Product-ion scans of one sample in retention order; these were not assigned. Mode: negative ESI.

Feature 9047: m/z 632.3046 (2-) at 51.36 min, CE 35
M/Z  I
1057.7192  0.02
614.3623  0.12
610.7775  0.04
609.3501  1.00
601.4271  0.04
588.3856  0.05
501.2575  0.02
246.1331  0.04

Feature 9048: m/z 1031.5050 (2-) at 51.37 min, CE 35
M/Z  I
1582.7131  0.05
1581.7014  0.08
1538.6183  0.04
1537.6173  0.05
1013.7834  0.07
1009.7954  1.00
1001.6855  0.06
1000.7891  0.66
892.2926  0.07
870.1932  0.08
791.1243  0.03
790.5037  0.07
769.1043  0.04
768.4796  0.06

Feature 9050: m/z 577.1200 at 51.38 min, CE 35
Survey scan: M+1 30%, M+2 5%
M/Z  I
558.3337  0.12
532.3459  0.12
516.9857  1.00
408.9342  0.72
401.0525  0.22
382.9698  0.64
365.0417  0.22
338.9507  0.12
279.0345  0.24
261.0597  0.60
235.1149  0.38
217.0275  0.14
207.1237  0.11
193.0483  0.20

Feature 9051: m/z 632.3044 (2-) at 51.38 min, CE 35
M/Z  I
1057.6504  0.05
614.4001  0.06
609.3583  1.00
588.4629  0.02
246.1332  0.02

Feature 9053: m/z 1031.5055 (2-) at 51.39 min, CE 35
M/Z  I
1582.6761  0.03
1581.6776  0.06
1538.8368  0.04
1537.8182  0.05
1013.9102  0.04
1009.7706  1.00
1000.8411  0.66
892.5974  0.03
891.9379  0.05
879.3313  0.03
870.2172  0.07
790.6418  0.09
768.7098  0.11
463.2485  0.03

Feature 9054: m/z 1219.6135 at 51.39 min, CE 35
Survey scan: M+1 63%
M/Z  I
1201.6331  0.63
1200.8379  0.20
1157.5603  0.56
1073.5623  0.13
1029.6243  0.07
1011.5005  0.42
995.5535  0.16
993.5129  0.09
923.6527  1.00
879.5344  0.18
849.4979  0.20
847.5073  0.08
765.5463  0.30
603.5537  0.10

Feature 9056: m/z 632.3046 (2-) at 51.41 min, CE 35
M/Z  I
623.3088  0.15
614.3161  1.00
610.8019  0.11
609.3997  0.60
602.6278  0.13
601.8648  0.20
596.3524  0.10
588.4844  0.46
559.6965  0.11
530.4781  0.09
466.2408  0.08
441.1997  0.08
292.1860  0.23
242.1870  0.25

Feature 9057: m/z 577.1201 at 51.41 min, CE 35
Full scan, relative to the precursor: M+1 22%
M/Z  I
558.2451  0.15
532.3198  0.30
517.0635  1.00
409.0786  0.56
401.0588  0.19
382.9819  0.68
364.9531  0.26
338.9709  0.18
305.1130  0.14
278.9976  0.18
261.1888  0.69
235.0573  0.34
217.0075  0.17
193.1177  0.22

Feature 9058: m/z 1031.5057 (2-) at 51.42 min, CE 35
M/Z  I
1582.7206  0.05
1581.6260  0.07
1538.6493  0.04
1537.6873  0.05
1013.7855  0.05
1009.7759  1.00
1001.6008  0.06
1000.7422  0.60
992.0686  0.02
901.3304  0.03
892.1709  0.06
870.1533  0.08
790.7094  0.10
768.6849  0.10

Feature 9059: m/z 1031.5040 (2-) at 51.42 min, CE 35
M/Z  I
1581.6840  0.11
1538.6205  0.02
1537.6630  0.08
1013.8574  0.05
1009.6371  1.00
1000.6235  0.62
992.0159  0.03
901.0979  0.02
892.0995  0.07
870.0247  0.05
790.4240  0.06
768.4880  0.08
463.3465  0.03

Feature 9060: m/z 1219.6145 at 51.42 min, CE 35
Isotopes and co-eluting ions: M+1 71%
M/Z  I
1201.5559  0.69
1200.6147  0.11
1157.5823  0.64
1073.4556  0.13
1055.7559  0.06
1011.5350  0.52
995.5024  0.15
993.5354  0.12
923.5424  1.00
879.6926  0.17
867.5657  0.09
849.5255  0.10
765.6014  0.22
603.4810  0.10

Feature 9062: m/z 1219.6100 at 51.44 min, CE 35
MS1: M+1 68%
M/Z  I
1201.7102  0.45
1200.9681  0.29
1157.5909  0.50
1073.5269  0.09
1011.4865  0.52
995.5077  0.19
993.5974  0.08
923.4592  1.00
879.5792  0.17
849.5328  0.12
847.5039  0.08
833.5486  0.08
765.5577  0.24
603.5652  0.13

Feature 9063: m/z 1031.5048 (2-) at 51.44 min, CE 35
M/Z  I
1766.6820  0.02
1581.6473  0.08
1537.7079  0.07
1014.0409  0.04
1013.3921  0.03
1009.7090  1.00
1001.6127  0.02
1000.6289  0.58
919.1169  0.02
892.0958  0.08
870.0436  0.05
790.6138  0.09
768.5508  0.07
463.2817  0.02

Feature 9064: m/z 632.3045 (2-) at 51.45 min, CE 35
M/Z  I
609.9993  0.03
609.3985  1.00

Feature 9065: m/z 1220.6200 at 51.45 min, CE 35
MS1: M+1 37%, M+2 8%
M/Z  I
1202.5814  0.49
1201.4525  0.70
1158.6500  0.31
1157.5656  0.64
1073.6520  0.11
1012.5575  0.16
1011.5209  0.51
995.5391  0.20
924.4829  0.44
923.5214  1.00
879.5458  0.17
849.4016  0.18
765.5817  0.30
603.6039  0.11

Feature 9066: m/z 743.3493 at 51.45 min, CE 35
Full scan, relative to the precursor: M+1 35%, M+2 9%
M/Z  I
725.4052  0.37
724.5050  0.07
699.4948  0.16
698.4953  0.30
519.3636  1.00
517.3884  0.07
501.3879  0.06
241.1197  0.10
222.9828  0.03

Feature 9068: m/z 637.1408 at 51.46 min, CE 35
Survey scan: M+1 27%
M/Z  I
627.7162  0.22
619.3302  0.47
618.3638  1.00
616.0147  0.13
607.4752  0.16
606.4990  0.36
600.5247  0.13
593.3850  0.21
592.2690  0.45
578.8813  0.14
577.0411  0.22
413.0623  0.30
370.9147  0.12
291.2388  0.13

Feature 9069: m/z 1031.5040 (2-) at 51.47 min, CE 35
M/Z  I
1973.7449  0.03
1957.6420  0.30
1582.7271  0.02
1581.7025  0.08
1537.6975  0.09
1014.1403  0.04
1013.5149  0.03
1009.6543  1.00
1000.6331  0.61
900.9666  0.02
891.9956  0.07
870.0439  0.05
790.5939  0.09
768.3989  0.07

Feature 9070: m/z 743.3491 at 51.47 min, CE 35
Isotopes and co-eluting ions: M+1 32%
M/Z  I
725.5234  0.39
724.7224  0.12
699.5090  0.21
698.4848  0.38
681.5690  0.02
642.5471  0.03
641.4489  0.04
519.4048  1.00
517.2842  0.07
501.2996  0.06
241.1401  0.10
223.0819  0.03

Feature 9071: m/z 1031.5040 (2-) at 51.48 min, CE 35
M/Z  I
1582.6918  0.08
1581.6970  0.07
1538.7064  0.05
1537.7570  0.04
1014.1523  0.09
1010.5808  0.30
1009.8691  1.00
1001.5884  0.27
1000.8683  0.58
892.2931  0.08
870.3889  0.09
791.0935  0.08
790.4171  0.05
769.1896  0.08

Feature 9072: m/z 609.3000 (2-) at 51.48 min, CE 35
M/Z  I
1058.5497  0.39
1057.6420  1.00
1040.4639  0.04
1039.7245  0.09
923.4691  0.04
911.5798  0.06
765.6144  0.03
600.4250  0.05
591.4149  0.07
590.3184  0.09
578.4346  0.07
548.2213  0.04
528.5150  0.07
415.0507  0.04

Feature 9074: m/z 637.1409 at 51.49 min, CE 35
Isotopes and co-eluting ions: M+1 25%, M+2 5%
M/Z  I
619.2949  0.54
618.3054  0.99
607.4510  0.24
606.3835  0.41
593.4234  0.33
592.2015  0.26
577.1052  0.98
537.4672  0.28
412.9548  1.00
371.1452  0.24
368.9942  0.26
291.1956  0.67
223.1521  0.23
197.0676  0.61

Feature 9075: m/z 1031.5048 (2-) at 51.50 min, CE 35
M/Z  I
1582.7653  0.07
1581.9294  0.05
1538.7506  0.05
1014.7930  0.04
1013.9180  0.05
1010.6226  0.23
1009.9600  1.00
1001.6406  0.22
1000.9241  0.55
901.2988  0.03
892.3507  0.05
870.4220  0.06
790.8104  0.09
768.8126  0.07

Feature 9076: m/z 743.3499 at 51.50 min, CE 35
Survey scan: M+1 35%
M/Z  I
725.3490  0.40
724.3730  0.03
713.5799  0.03
699.5311  0.28
698.4925  0.43
641.4162  0.03
519.3000  1.00
517.3358  0.07
501.3830  0.06
428.3638  0.03
387.2690  0.02
241.1855  0.06

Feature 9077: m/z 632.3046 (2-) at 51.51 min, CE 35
M/Z  I
609.4261  1.00

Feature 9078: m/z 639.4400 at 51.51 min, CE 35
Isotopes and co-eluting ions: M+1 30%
M/Z  I
618.4695  0.08
617.8239  0.43
616.5764  0.05
609.3187  0.07
608.6495  0.15
595.6354  0.13
594.7178  0.04
508.3749  0.04
455.3770  0.31
412.4019  0.11
356.3826  0.10
299.3198  1.00
281.2246  0.65
193.1740  0.09

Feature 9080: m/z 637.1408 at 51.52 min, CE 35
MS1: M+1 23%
M/Z  I
627.3766  0.21
619.2328  0.35
618.2852  1.00
607.3682  0.13
606.3785  0.42
605.7521  0.29
601.3166  0.15
593.5174  0.29
592.4091  0.24
574.2290  0.15
549.3817  0.14
535.9714  0.14
459.6702  0.12
314.1933  0.40

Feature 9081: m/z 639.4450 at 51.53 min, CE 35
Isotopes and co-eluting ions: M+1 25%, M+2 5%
M/Z  I
621.5408  0.04
620.8819  0.04
617.8989  0.34
616.4543  0.09
608.9830  0.15
595.5654  0.13
568.5577  0.05
508.4791  0.04
455.5448  0.25
412.4806  0.12
356.3574  0.06
299.2227  1.00
281.2172  0.65
193.1125  0.06

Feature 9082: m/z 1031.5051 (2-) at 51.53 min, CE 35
M/Z  I
1582.6647  0.08
1581.6473  0.07
1538.6880  0.05
1537.6188  0.04
1014.6235  0.06
1013.9324  0.05
1010.5753  0.37
1009.9000  1.00
1001.5959  0.32
1000.8823  0.56
892.2720  0.08
870.5449  0.03
790.8646  0.12
768.7213  0.10

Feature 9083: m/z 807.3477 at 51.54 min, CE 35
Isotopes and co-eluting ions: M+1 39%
M/Z  I
789.4434  0.40
777.4406  1.00
759.4149  0.14
747.3150  0.03
742.3743  0.03
702.4252  0.04
678.3976  0.03
633.4960  0.04
447.2986  0.02

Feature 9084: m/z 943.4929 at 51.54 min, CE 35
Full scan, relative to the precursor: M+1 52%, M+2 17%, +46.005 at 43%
M/Z  I
925.5793  0.18
924.6254  0.19
913.4078  0.06
911.9966  0.06
899.4845  0.08
898.3890  0.06
781.5477  0.05
763.4958  1.00
719.6768  0.13
701.5203  0.07
673.5686  0.16
605.4091  0.28
473.4030  0.13
453.4567  0.05

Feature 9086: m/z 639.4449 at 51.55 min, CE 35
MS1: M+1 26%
M/Z  I
621.4366  0.06
618.4536  0.08
617.7734  0.25
616.3859  0.08
608.8674  0.13
595.5993  0.13
568.5211  0.05
455.5029  0.31
412.3876  0.14
411.4809  0.05
299.2269  1.00
281.2628  0.63
243.2180  0.05
193.1018  0.07

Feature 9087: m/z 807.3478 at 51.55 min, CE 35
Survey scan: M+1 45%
M/Z  I
789.3668  0.42
778.4443  0.02
777.4299  1.00
759.4136  0.19
747.3000  0.04
742.3083  0.04
702.4792  0.05
678.3785  0.03
633.3437  0.05
447.2916  0.03

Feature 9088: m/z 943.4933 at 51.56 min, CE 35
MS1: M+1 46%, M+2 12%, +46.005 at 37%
M/Z  I
928.4529  0.07
925.5070  0.26
924.6011  0.21
899.5330  0.13
898.4993  0.08
781.3478  0.07
763.5410  1.00
719.4348  0.07
673.6052  0.12
605.5483  0.34
587.5489  0.06
585.5693  0.10
473.4089  0.12
453.4792  0.14

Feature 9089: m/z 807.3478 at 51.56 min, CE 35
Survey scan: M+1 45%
M/Z  I
790.4794  0.21
789.3701  0.44
778.4300  0.51
777.4148  1.00
760.4319  0.08
759.4236  0.16
747.4780  0.04
742.3413  0.04
703.4559  0.04
702.4374  0.06
678.3958  0.02
633.4250  0.04
447.3583  0.03

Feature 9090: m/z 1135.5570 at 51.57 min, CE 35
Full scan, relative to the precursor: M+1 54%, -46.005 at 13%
M/Z  I
1120.4778  0.09
1117.7136  1.00
1116.6661  0.19
1104.6084  0.19
1099.5931  0.14
1093.6816  0.09
986.6367  0.10
973.7828  0.18
972.7963  0.17
950.8622  0.17
941.1382  0.11
925.7467  0.15
685.1234  0.15
635.5135  0.13

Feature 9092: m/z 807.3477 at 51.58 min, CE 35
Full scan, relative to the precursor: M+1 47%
M/Z  I
789.3905  0.39
788.6540  0.03
777.4250  1.00
759.3841  0.15
742.4773  0.03
702.4803  0.06
678.4477  0.03
633.3768  0.04

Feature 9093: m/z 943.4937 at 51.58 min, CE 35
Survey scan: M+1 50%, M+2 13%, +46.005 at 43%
M/Z  I
925.3568  0.17
924.4576  0.14
899.6600  0.10
781.6080  0.10
763.5278  1.00
719.5068  0.22
701.3433  0.10
673.6033  0.26
605.3991  0.43
587.5720  0.08
585.4308  0.08
543.4750  0.07
473.3433  0.15
471.2926  0.06

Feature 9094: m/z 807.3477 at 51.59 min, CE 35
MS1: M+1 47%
M/Z  I
790.3578  0.21
789.3757  0.44
778.4158  0.50
777.4189  1.00
760.5177  0.09
759.4002  0.14
747.3406  0.02
742.4832  0.03
703.3871  0.04
702.4470  0.06
678.4600  0.02
633.4042  0.05
447.3198  0.03

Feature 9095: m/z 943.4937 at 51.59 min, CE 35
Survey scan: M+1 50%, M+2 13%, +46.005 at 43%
M/Z  I
926.4918  0.09
925.4523  0.05
900.6886  0.07
899.4639  0.05
781.5917  0.07
764.5773  0.39
763.4562  1.00
719.4971  0.12
673.4864  0.14
606.4842  0.12
605.4379  0.25
587.4609  0.06
585.3971  0.06
473.4860  0.08

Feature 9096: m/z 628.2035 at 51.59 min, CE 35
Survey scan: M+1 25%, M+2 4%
M/Z  I
619.7194  0.02
611.3985  0.06
610.4446  0.10
599.4533  0.21
598.8139  0.03
585.3046  0.04
584.3904  0.11
253.1315  0.19
213.1734  0.03
212.0722  1.00

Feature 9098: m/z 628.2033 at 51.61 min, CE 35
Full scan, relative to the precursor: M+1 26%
M/Z  I
611.3742  0.03
610.3329  0.03
599.4881  0.11
584.4478  0.07
253.1488  0.14
213.0835  0.02
212.1010  1.00

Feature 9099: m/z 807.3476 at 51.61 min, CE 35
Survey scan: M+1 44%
M/Z  I
790.3989  0.22
789.3960  0.40
778.4144  0.58
777.4304  1.00
760.3972  0.08
759.4117  0.17
747.3489  0.03
743.4251  0.03
742.3978  0.04
703.4244  0.02
702.3827  0.05
678.4013  0.02
633.4133  0.04
447.2966  0.03

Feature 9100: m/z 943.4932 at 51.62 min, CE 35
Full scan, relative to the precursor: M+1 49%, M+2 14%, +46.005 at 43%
M/Z  I
926.6286  0.08
925.7072  0.12
900.4499  0.06
899.5501  0.08
881.6896  0.06
764.5273  0.54
763.4782  1.00
720.4926  0.05
719.5141  0.13
674.6703  0.09
673.5251  0.15
606.4711  0.19
605.4628  0.23
473.5612  0.11

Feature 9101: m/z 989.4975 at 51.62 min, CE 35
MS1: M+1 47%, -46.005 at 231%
M/Z  I
971.4133  1.00
970.4661  0.49
967.2422  0.20
959.5706  0.25
958.4011  0.22
953.3994  0.11
945.5483  0.50
944.6829  0.51
927.2618  0.16
889.0723  0.11
827.3615  0.18
647.4805  0.12
629.4185  0.11
557.3995  0.34

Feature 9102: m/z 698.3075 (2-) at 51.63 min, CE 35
M/Z  I
681.5021  1.00
680.3055  0.70
675.6081  0.73
669.3672  0.43
668.3340  0.24
655.5861  0.32
654.6887  0.78
652.2375  0.47
615.9195  0.33
519.4916  0.20
429.3911  0.32
428.3827  0.93
372.2394  0.22
299.3340  0.19

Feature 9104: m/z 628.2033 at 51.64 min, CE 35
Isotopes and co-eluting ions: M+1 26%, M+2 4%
M/Z  I
611.4412  0.03
610.3851  0.03
599.3984  0.06
584.4032  0.04
253.1372  0.13
212.0666  1.00

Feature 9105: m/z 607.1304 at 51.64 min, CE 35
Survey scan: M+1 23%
M/Z  I
598.0197  0.24
597.3847  0.39
589.3546  0.16
588.3431  0.26
562.3971  0.17
546.9882  1.00
503.0039  0.25
412.9722  0.86
409.0557  0.31
368.8925  0.21
265.1621  0.34
261.1503  0.48
197.1010  0.51
193.1091  0.18

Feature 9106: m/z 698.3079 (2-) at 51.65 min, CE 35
M/Z  I
681.5823  0.27
680.6009  1.00
675.4660  0.18
655.1236  0.14
654.3322  0.36
616.2514  0.14
614.5557  0.22
610.3615  0.22
569.7017  0.19
428.3950  0.89
372.2646  0.21
356.1876  0.14
341.4160  0.13
281.3154  0.24

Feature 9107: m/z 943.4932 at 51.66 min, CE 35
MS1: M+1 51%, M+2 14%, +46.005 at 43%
M/Z  I
926.4479  0.12
925.3960  0.08
900.4708  0.09
899.5828  0.16
781.4653  0.08
764.5334  0.39
763.4476  1.00
720.5546  0.09
719.5182  0.12
674.6254  0.08
673.5365  0.17
606.5037  0.12
605.3947  0.34
473.3881  0.19

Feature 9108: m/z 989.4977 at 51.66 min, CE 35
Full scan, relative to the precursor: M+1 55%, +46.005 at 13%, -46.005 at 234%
M/Z  I
971.4792  1.00
970.5238  0.74
959.7166  0.18
958.5535  0.23
945.6118  0.37
944.6093  0.35
927.5145  0.19
874.4415  0.08
827.5234  0.28
765.4225  0.14
647.4880  0.22
629.4019  0.20
557.4977  0.53
489.3886  0.21

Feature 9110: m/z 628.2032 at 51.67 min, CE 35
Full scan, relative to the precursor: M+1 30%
M/Z  I
610.3331  0.03
584.4891  0.03
253.1387  0.17
212.0493  1.00

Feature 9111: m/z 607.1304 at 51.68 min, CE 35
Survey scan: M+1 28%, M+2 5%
M/Z  I
597.5953  1.00
589.4108  0.14
588.3662  0.33
563.3701  0.12
562.3124  0.21
546.9523  0.65
503.2076  0.12
431.0699  0.18
412.9578  0.73
409.0927  0.22
369.0901  0.17
265.2299  0.19
261.1469  0.35
197.0800  0.38

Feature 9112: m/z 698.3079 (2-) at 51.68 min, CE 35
M/Z  I
689.3016  0.09
681.2413  0.10
680.3766  1.00
675.4465  0.16
654.3687  0.31
652.2853  0.34
614.4000  0.13
505.3091  0.07
486.4647  0.08
448.3405  0.11
428.4533  0.21
372.1379  0.08
286.1920  0.09
281.3259  0.09

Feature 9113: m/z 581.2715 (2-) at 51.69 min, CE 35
M/Z  I
563.4081  0.26
562.3800  1.00
552.5634  0.21
550.5603  0.18
537.4796  0.36
536.5274  0.17
521.4205  0.18
519.2267  0.22
451.2643  0.18
449.4598  0.25
431.3912  0.24
411.2861  0.27
398.7596  0.18
331.2248  0.42

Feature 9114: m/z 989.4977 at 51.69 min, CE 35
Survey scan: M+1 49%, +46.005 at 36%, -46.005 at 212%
M/Z  I
971.4623  1.00
970.6772  0.48
959.4685  0.10
958.6060  0.14
945.5596  0.26
944.5796  0.22
927.5649  0.21
827.5638  0.35
765.5503  0.21
647.3817  0.39
629.4503  0.27
557.4761  0.85
489.5282  0.17
487.4668  0.09

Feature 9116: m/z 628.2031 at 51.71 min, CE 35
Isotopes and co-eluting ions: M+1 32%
M/Z  I
584.4857  0.02
253.1432  0.14
212.0586  1.00

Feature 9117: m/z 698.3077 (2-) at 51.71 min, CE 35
M/Z  I
679.5506  1.00
677.5571  0.06
667.5873  0.20
653.4714  0.10
615.5214  0.11
614.6675  0.08
568.5320  0.16
566.5013  0.13
471.3633  0.13
469.3164  0.07
467.5865  0.07
454.3879  0.13
339.0270  0.06
317.1113  0.08

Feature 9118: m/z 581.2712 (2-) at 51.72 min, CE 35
M/Z  I
558.3826  1.00

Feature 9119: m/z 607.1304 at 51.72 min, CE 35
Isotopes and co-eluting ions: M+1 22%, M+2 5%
M/Z  I
597.5340  1.00
589.3599  0.07
588.3716  0.34
576.2309  0.14
572.3890  0.08
571.3351  0.04
570.3079  0.06
563.3298  0.03
562.4494  0.22
533.1870  0.04
491.3351  0.04
476.9415  0.03
291.1210  0.04
227.1590  0.03

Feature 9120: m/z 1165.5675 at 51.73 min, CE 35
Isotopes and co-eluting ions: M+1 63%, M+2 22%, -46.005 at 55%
M/Z  I
1147.6726  1.00
1146.5281  0.19
1143.4038  0.08
1138.3628  0.07
1135.6135  0.15
1134.4756  0.16
1129.3467  0.06
1121.6602  0.31
1120.5850  0.22
1103.2650  0.14
1034.7625  0.09
1033.8591  0.13
749.4523  0.11
610.5192  0.06

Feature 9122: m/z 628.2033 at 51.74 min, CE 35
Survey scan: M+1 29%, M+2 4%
M/Z  I
253.0111  0.20
212.0574  1.00

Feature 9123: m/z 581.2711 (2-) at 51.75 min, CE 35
M/Z  I
558.2803  1.00

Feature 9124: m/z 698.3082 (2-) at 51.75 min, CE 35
M/Z  I
681.2579  0.12
680.2965  0.12
679.4522  1.00
654.5930  0.16
653.5518  0.43
652.5024  0.36
615.4639  0.24
582.6647  0.07
566.3342  0.11
454.4373  0.13
437.4886  0.08
372.0313  0.08
357.3331  0.18
356.5993  0.09

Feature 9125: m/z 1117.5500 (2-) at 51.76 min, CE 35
M/Z  I
1099.5649  0.10
1075.5388  0.15
1057.6151  0.08
1013.5179  0.17
985.7095  0.10
967.5443  1.00
925.5461  0.85
767.5336  0.11
763.4112  0.46
719.5226  0.22
631.5634  0.10
605.5048  0.25
587.4155  0.16
473.4488  0.09

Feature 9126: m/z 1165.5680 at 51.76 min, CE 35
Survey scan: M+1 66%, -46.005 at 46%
M/Z  I
1147.5250  1.00
1146.6621  0.43
1136.0149  0.12
1134.9177  0.24
1133.8882  0.16
1121.5775  0.24
1120.6755  0.30
1117.4644  0.11
1034.6138  0.15
1033.6829  0.12
993.6562  0.11
989.7195  0.10
904.8934  0.10
792.6805  0.11

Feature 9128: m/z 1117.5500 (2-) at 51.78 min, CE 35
M/Z  I
1968.0717  0.10
1099.6003  0.11
1098.6790  0.10
1075.6031  0.09
1013.5741  0.12
967.4747  1.00
925.5669  0.70
881.4738  0.11
763.4296  0.46
719.5024  0.20
631.5074  0.11
605.4543  0.26
587.4356  0.13
473.3712  0.15

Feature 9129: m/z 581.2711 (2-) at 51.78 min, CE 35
M/Z  I
558.3508  1.00

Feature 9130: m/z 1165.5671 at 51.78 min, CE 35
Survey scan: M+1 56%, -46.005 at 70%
M/Z  I
1148.6328  0.44
1147.5731  0.77
1146.7334  1.00
1143.3220  0.30
1139.7460  0.15
1135.0708  0.26
1128.1294  0.17
1125.6426  0.18
1121.6089  0.60
1120.4999  0.41
1116.6393  0.21
1034.8484  0.16
1033.4412  0.14
749.2995  0.19

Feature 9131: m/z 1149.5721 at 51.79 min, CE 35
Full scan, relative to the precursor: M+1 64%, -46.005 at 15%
M/Z  I
1131.6189  1.00
1130.7035  0.42
1119.6146  0.40
1118.8541  0.33
1117.6597  0.42
1113.4973  0.18
1107.7698  0.19
1106.4916  0.17
1105.6569  0.47
990.5488  0.14
946.5865  0.14
945.6687  0.41
944.8379  0.42
943.7480  0.51

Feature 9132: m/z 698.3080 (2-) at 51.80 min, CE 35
M/Z  I
1351.9385  0.14
682.2258  0.14
681.2490  0.12
680.6440  0.13
679.3820  1.00
667.4832  0.12
653.5939  0.22
652.3464  0.27
615.3425  0.17
566.6033  0.11
469.5591  0.23
453.0842  0.10
357.3495  0.09
339.2142  0.10

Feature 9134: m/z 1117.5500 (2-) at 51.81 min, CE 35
M/Z  I
1099.4619  0.10
1075.4971  0.14
1013.4838  0.15
967.5009  1.00
925.5581  0.66
881.4617  0.09
851.4938  0.10
767.5126  0.13
763.5167  0.38
719.5490  0.25
631.4976  0.12
605.5338  0.26
587.4956  0.12
473.4477  0.11

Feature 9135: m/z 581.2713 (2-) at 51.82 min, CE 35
M/Z  I
558.3514  1.00

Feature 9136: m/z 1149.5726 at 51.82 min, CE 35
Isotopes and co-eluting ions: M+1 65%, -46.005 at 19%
M/Z  I
1131.5972  1.00
1130.6423  0.67
1120.7390  0.29
1119.6946  0.79
1118.4314  0.84
1117.4153  0.20
1107.4460  0.18
1105.5233  0.91
1104.6243  0.34
1089.5020  0.15
987.4209  0.15
946.5873  0.20
945.6095  0.23
944.7560  0.50

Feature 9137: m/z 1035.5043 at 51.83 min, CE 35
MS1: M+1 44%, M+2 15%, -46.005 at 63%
M/Z  I
1018.7617  0.13
1017.5392  1.00
1016.6499  0.24
991.5675  0.49
990.7493  0.19
973.5607  0.11
920.6300  0.10
903.4823  0.22
808.6478  0.19
807.5829  0.42
567.3462  0.09
566.3567  0.21
452.3993  0.12
339.3351  0.08

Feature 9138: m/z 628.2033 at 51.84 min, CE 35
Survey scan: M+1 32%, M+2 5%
M/Z  I
612.3011  0.21
611.4110  0.17
600.3104  0.08
599.3509  0.18
586.4233  0.05
585.4857  0.07
412.2228  0.04
254.1207  0.08
253.0320  0.11
214.1787  0.08
213.0962  0.56
212.0762  1.00

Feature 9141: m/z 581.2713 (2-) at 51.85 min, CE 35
M/Z  I
558.3279  1.00

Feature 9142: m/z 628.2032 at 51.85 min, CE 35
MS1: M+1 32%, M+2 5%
M/Z  I
612.4387  0.23
611.4598  0.09
600.4830  0.07
599.4454  0.18
585.3716  0.07
430.2907  0.02
412.2938  0.03
289.1419  0.03
259.1521  0.03
254.1347  0.10
253.0011  0.12
214.1057  0.06
213.0506  0.48
212.0112  1.00

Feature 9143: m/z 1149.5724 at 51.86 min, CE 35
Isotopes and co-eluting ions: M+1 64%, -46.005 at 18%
M/Z  I
1131.6569  1.00
1130.6870  0.62
1123.8030  0.15
1120.5416  0.15
1119.6099  0.55
1118.7040  0.34
1117.5793  0.25
1107.6436  0.19
1106.4940  0.38
1105.5604  0.65
1103.7866  0.13
945.6321  0.24
944.5692  0.56
943.4580  0.23

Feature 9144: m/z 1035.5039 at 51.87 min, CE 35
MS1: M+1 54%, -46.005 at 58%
M/Z  I
1018.5952  0.12
1017.4706  1.00
1016.7053  0.69
1005.5707  0.12
1004.6501  0.10
991.6472  0.66
990.5513  0.21
973.3124  0.12
903.6774  0.13
807.5417  0.35
689.5379  0.15
597.5233  0.12
566.3810  0.31
453.3521  0.13

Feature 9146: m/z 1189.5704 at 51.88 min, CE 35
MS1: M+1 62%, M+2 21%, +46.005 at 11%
M/Z  I
1170.6749  0.07
1147.5461  1.00
1129.5353  0.85
1061.6014  0.10
1043.4827  0.37
1025.5491  0.13
1009.5703  0.24
967.5452  0.16
925.5121  0.26
899.5184  0.12
881.5726  0.20
863.4921  0.09
835.6843  0.08
719.4602  0.10

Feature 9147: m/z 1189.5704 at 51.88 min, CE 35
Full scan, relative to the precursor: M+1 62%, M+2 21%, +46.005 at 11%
M/Z  I
1148.5253  0.56
1147.5461  1.00
1130.6074  0.47
1129.5391  0.74
1044.6304  0.11
1043.5403  0.27
1025.5022  0.15
1010.5698  0.13
1009.4641  0.25
967.5125  0.13
925.4456  0.26
907.4037  0.10
881.4873  0.15
863.4641  0.10

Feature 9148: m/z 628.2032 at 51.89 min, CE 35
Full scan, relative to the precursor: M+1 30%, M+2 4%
M/Z  I
612.4940  1.00
611.4054  0.43
600.5094  0.31
599.4003  0.79
586.4539  0.11
585.3989  0.16
412.2671  0.20
332.2833  0.06
289.2128  0.06
259.2342  0.06
253.1180  0.09
214.1491  0.13
213.1416  0.31
212.1304  0.71

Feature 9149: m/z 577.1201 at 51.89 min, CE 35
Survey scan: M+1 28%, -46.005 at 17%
M/Z  I
558.3677  0.34
546.5501  0.15
533.0657  0.10
532.4099  1.00
498.4133  0.08
459.3906  0.18
447.4439  0.13
446.7558  0.09
428.2483  0.15
415.7302  0.10
339.3425  0.09
314.2213  0.11
253.1257  0.08
203.1623  0.09

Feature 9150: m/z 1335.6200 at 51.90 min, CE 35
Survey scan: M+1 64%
M/Z  I
1317.5400  0.60
1316.6459  0.42
1293.6117  0.72
1275.5513  0.35
1231.4241  0.14
1189.5292  1.00
1171.5007  0.54
1043.5048  0.14
1027.5815  0.15
1025.5189  0.20
1009.6023  0.13
967.5787  0.20
925.4845  0.14
881.5245  0.09

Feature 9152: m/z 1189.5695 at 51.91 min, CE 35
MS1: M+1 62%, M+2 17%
M/Z  I
1170.5420  0.07
1147.5316  1.00
1129.4913  0.69
1061.6687  0.08
1043.5625  0.33
1025.5426  0.13
1009.4688  0.19
967.6069  0.11
925.5630  0.22
907.5471  0.07
899.6041  0.08
881.3905  0.15
863.4558  0.06
749.4941  0.08

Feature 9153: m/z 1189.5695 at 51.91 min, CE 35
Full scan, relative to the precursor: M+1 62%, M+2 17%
M/Z  I
1148.6226  0.53
1147.5854  1.00
1130.5144  0.36
1129.5475  0.82
1044.5620  0.14
1043.5603  0.42
1025.6074  0.15
1010.4967  0.14
1009.5208  0.27
967.4337  0.13
925.5022  0.21
899.6664  0.09
882.5851  0.09
881.5531  0.22

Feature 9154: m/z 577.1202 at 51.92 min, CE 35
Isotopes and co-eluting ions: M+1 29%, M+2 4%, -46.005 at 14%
M/Z  I
558.4117  0.52
546.4527  0.22
542.2789  0.08
534.5579  0.18
533.6296  0.08
532.3999  1.00
530.2161  0.09
517.0839  0.13
502.1144  0.06
475.3937  0.07
447.2687  0.20
413.4450  0.06
286.2094  0.06
242.1450  0.08

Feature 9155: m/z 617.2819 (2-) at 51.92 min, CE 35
M/Z  I
599.4686  1.00
598.4943  0.65
587.3733  0.09
573.1705  0.20
572.0357  0.15
557.3101  0.17
554.5041  0.09
544.3815  0.21
529.4811  0.09
501.6293  0.09
500.3710  0.12
487.5305  0.27
461.2686  1.00
337.0983  0.10

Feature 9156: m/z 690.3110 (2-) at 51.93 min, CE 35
M/Z  I
971.6450  0.04
680.6824  0.13
672.5585  0.21
671.4697  0.53
669.2888  0.10
660.5853  0.38
659.4943  1.00
646.5422  0.10
645.4869  0.10
640.1536  0.04
590.4017  0.05
567.3887  0.04
560.9730  0.07
559.5458  0.03

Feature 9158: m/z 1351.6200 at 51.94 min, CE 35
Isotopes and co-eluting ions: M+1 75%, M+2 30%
M/Z  I
1333.6584  0.23
1309.6914  1.00
1309.0438  0.12
1291.5703  0.70
1247.5266  0.48
1205.5461  0.95
1204.9196  0.14
1189.6455  0.12
1187.5264  0.47
1043.5688  0.21
1025.5173  0.16
967.7019  0.14
949.5671  0.11
925.6277  0.11

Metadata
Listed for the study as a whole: food metagenome, blank sample
Mass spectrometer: LTQ-FT (Thermo Fisher Scientific)
Sample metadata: organism: food metagenome; food: Natto
Study: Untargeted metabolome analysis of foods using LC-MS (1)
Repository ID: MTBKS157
